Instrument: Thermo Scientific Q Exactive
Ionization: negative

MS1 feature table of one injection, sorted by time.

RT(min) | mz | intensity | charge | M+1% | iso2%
15.53 | 140.008 | 6.4e4 | - | - | -
15.53 | 90.019 | 4.7e4 | - | - | -
15.54 | 118.051 | 1.7e5 | - | - | -
15.54 | 224.999 | 1.3e5 | - | - | -
15.54 | 381.009 | 9.2e4 | - | - | -
15.54 | 262.877 | 8.2e4 | - | - | -
15.54 | 103.956 | 6.6e4 | - | - | -
15.54 | 426.961 | 6.0e4 | - | - | -
15.54 | 257.015 | 4.8e4 | - | - | -
15.55 | 516.951 | 2.2e5 | - | - | -
15.55 | 299.006 | 1.5e5 | - | - | -
15.55 | 283.028 | 9.5e4 | - | - | -
15.55 | 365.031 | 5.9e4 | - | - | -
15.55 | 704.918 | 5.4e4 | - | - | -
15.55 | 347.990 | 5.1e4 | - | - | -
15.55 | 463.012 | 5.1e4 | - | - | -
15.56 | 196.994 | 3.6e5 | - | - | -
15.56 | 434.948 | 1.9e5 | - | - | -
15.56 | 141.966 | 1.7e5 | - | - | -
15.56 | 260.998 | 1.6e5 | - | - | -
15.56 | 99.038 | 1.0e5 | - | - | -
15.56 | 146.024 | 7.0e4 | - | - | -
15.56 | 451.983 | 6.6e4 | - | - | -
15.56 | 293.999 | 6.5e4 | - | - | -
15.56 | 262.955 | 5.7e4 | - | - | -
15.56 | 263.150 | 5.6e4 | - | - | -
15.56 | 178.983 | 5.2e4 | - | - | -
15.56 | 533.986 | 4.6e4 | - | - | -
15.56 | 344.813 | 4.2e4 | - | - | -
15.56 | 528.931 | 4.1e4 | - | - | -
15.56 | 213.186 | 3.8e4 | - | - | -
15.57 | 235.181 | 1.1e5 | - | - | -
15.57 | 135.045 | 8.8e4 | - | - | -
15.57 | 129.976 | 5.4e4 | - | - | -
15.57 | 258.047 | 3.7e4 | - | - | -
15.57 | 154.947 | 2.1e5 | - | - | -
15.57 | 147.946 | 1.5e5 | - | - | -
15.57 | 140.798 | 7.2e4 | - | - | -
15.57 | 786.921 | 4.8e4 | - | - | -
15.57 | 242.994 | 4.7e4 | - | - | -
15.57 | 346.011 | 4.5e4 | - | - | -
15.58 | 116.934 | 3.3e5 | - | - | -
15.58 | 101.981 | 3.2e5 | - | - | -
15.58 | 278.000 | 1.9e5 | - | - | -
15.58 | 235.953 | 1.8e5 | - | - | -
15.58 | 258.986 | 1.4e5 | - | - | -
15.58 | 313.931 | 9.5e4 | - | - | -
15.58 | 232.979 | 8.7e4 | - | - | -
15.58 | 556.944 | 5.6e4 | - | - | -
15.58 | 189.013 | 4.9e4 | - | - | -
15.58 | 101.010 | 4.6e4 | - | - | -
15.58 | 232.924 | 4.4e4 | - | - | -
15.58 | 138.987 | 4.3e4 | - | - | -
15.58 | 183.984 | 4.2e4 | - | - | -
15.58 | 77.015 | 4.2e4 | - | - | -
15.58 | 219.175 | 3.8e4 | - | - | -
15.59 | 224.165 | 4.3e5 | 1 | 13 | -
15.59 | 148.970 | 1.3e5 | - | - | -
15.59 | 162.940 | 7.9e4 | - | - | -
15.59 | 355.978 | 7.8e4 | - | - | -
15.59 | 141.235 | 6.8e4 | - | - | -
15.59 | 622.915 | 4.5e4 | - | - | -
15.60 | 176.983 | 4.4e5 | - | - | -
15.60 | 97.027 | 4.7e4 | - | - | -
15.60 | 164.978 | 4.3e4 | - | - | -
15.61 | 270.942 | 2.0e5 | - | - | -
15.61 | 141.041 | 1.3e5 | - | - | -
15.61 | 392.938 | 6.4e4 | - | - | -
15.61 | 474.941 | 4.8e4 | - | - | -
15.61 | 119.947 | 4.4e4 | - | - | -
15.61 | 126.951 | 4.1e4 | - | - | -
15.62 | 116.934 | 4.1e5 | - | - | -
15.62 | 132.923 | 1.1e5 | - | - | -
15.62 | 135.971 | 8.2e4 | - | - | -
15.62 | 147.962 | 7.1e4 | - | - | -
15.62 | 239.039 | 6.0e4 | - | - | -
15.62 | 344.958 | 5.0e4 | - | - | -
15.63 | 352.945 | 2.1e5 | - | - | -
15.63 | 104.035 | 1.1e5 | - | - | -
15.63 | 174.934 | 4.1e4 | - | - | -
15.64 | 236.953 | 3.0e5 | - | - | -
15.64 | 115.921 | 1.4e5 | - | - | -
15.64 | 140.993 | 1.1e5 | - | - | -
15.64 | 141.042 | 9.9e4 | - | - | -
15.64 | 98.975 | 9.3e4 | - | - | -
15.64 | 118.927 | 7.3e4 | - | - | -
15.64 | 131.090 | 7.2e4 | - | - | -
15.64 | 121.014 | 5.6e4 | - | - | -
15.64 | 330.963 | 3.9e4 | - | - | -
15.65 | 141.004 | 2.8e5 | - | - | -
15.65 | 117.928 | 2.8e5 | - | - | -
15.65 | 99.926 | 1.7e5 | - | - | -
15.65 | 160.935 | 1.7e5 | - | - | -
15.65 | 140.998 | 1.6e5 | - | - | -
15.65 | 76.970 | 1.4e5 | - | - | -
15.65 | 114.934 | 1.3e5 | - | - | -
15.65 | 162.960 | 1.3e5 | - | - | -
15.65 | 140.992 | 1.2e5 | - | - | -
15.65 | 156.944 | 4.0e4 | - | - | -
15.65 | 540.912 | 3.9e4 | - | - | -
